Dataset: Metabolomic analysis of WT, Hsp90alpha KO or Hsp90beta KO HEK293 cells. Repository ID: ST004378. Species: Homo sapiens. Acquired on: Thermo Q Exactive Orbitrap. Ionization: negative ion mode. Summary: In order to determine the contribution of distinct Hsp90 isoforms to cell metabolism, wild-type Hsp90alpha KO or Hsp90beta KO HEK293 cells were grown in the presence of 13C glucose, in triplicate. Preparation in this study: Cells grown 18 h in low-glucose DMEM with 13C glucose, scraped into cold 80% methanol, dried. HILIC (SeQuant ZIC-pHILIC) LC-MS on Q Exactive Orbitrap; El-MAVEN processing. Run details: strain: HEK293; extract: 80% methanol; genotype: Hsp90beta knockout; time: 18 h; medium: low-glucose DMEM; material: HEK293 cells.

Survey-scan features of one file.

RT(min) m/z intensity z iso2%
13.19 520.483 7.1e4 - -
13.19 362.051 6.2e4 - -
13.19 92.892 5.2e4 - -
13.19 303.481 5.1e4 - -
13.19 166.975 5.0e4 - -
13.21 312.464 5.5e5 2 -
13.21 516.973 5.2e5 1 15
13.21 294.485 4.0e5 - -
13.21 264.981 3.6e5 - -
13.21 303.983 2.7e5 - -
13.21 265.482 2.1e5 - -
13.21 252.993 2.0e5 - -
13.21 560.168 1.6e5 - -
13.21 291.027 1.4e5 - -
13.21 565.964 1.4e5 2 -
13.21 296.993 1.4e5 - -
13.21 535.038 1.0e5 - -
13.21 320.453 1.0e5 - -
13.21 641.918 9.7e4 - -
13.21 283.972 9.3e4 - -
13.21 573.952 9.1e4 - -
13.21 179.035 7.5e4 - -
13.21 284.971 6.9e4 - -
13.21 527.470 6.4e4 - -
13.21 289.453 5.4e4 - -
13.21 91.031 5.2e4 - -
13.21 311.469 5.2e4 - -
13.21 540.054 4.7e4 - -
13.21 576.460 4.2e4 - -
13.23 429.032 5.6e5 - -
13.23 254.999 5.2e5 2 -
13.23 567.057 4.8e5 - -
13.23 281.464 4.1e5 2 -
13.23 430.035 3.4e5 - -
13.23 608.985 2.7e5 - -
13.23 519.482 2.5e5 2 -
13.23 294.991 2.4e5 - -
13.23 253.996 1.8e5 - -
13.23 282.462 1.6e5 - -
13.23 625.941 1.6e5 - -
13.23 266.982 1.6e5 - -
13.23 605.975 1.5e5 - -
13.23 295.493 1.5e5 - -
13.23 367.067 5.8e4 - -
13.23 568.472 5.8e4 - -
13.23 724.923 4.7e4 - -
13.23 521.988 4.2e4 - -
13.25 264.474 5.0e5 - -
13.25 592.999 3.8e5 1 -
13.25 286.478 1.5e5 - -
13.25 314.972 1.5e5 2 -
13.25 591.994 9.3e4 - -
13.25 202.987 9.3e4 - -
13.25 264.039 8.8e4 - -
13.25 128.045 5.7e4 - -
13.25 288.986 5.2e4 - -
13.25 607.981 4.9e4 - -
13.25 130.015 4.7e4 - -
13.25 126.936 3.7e4 - -
13.25 554.415 3.3e4 - -
13.27 201.026 3.7e5 1 15
13.27 527.971 2.3e5 - -
13.27 126.500 1.6e5 - -
13.27 524.962 1.5e5 - -
13.27 174.992 1.1e5 - -
13.27 165.019 8.2e4 - -
13.27 140.994 6.5e4 - -
13.27 131.045 5.3e4 - -
13.27 115.860 5.3e4 - -
13.27 566.966 4.8e4 - -
13.27 520.985 4.6e4 - -
13.27 728.939 4.4e4 - -
13.27 316.026 4.2e4 - -
13.29 517.474 2.3e5 2 -
13.29 127.004 9.1e4 - -
13.29 306.753 5.9e4 - -
13.29 127.125 5.8e4 - -
13.29 313.969 5.0e4 - -
13.29 118.023 4.4e4 - -
13.29 128.072 3.9e4 - -
13.31 536.068 7.0e4 - -
13.31 626.941 5.3e4 - -
13.31 630.957 5.1e4 - -
13.31 579.096 4.7e4 - -
13.31 267.484 4.5e4 - -
13.31 157.014 4.5e4 - -
13.33 130.061 1.2e5 - -
13.33 141.056 6.3e4 - -
13.33 485.102 4.1e4 - -
13.33 162.982 3.9e4 - -
13.33 234.158 3.7e4 - -
13.35 532.987 7.7e4 - -
13.35 349.054 5.7e4 - -
13.35 220.996 5.4e4 - -
13.35 95.976 4.1e4 - -
13.35 821.909 4.0e4 - -
13.37 96.009 9.8e4 - -
13.37 488.112 7.6e4 - -
13.37 313.995 7.4e4 - -
13.37 310.985 5.5e4 - -
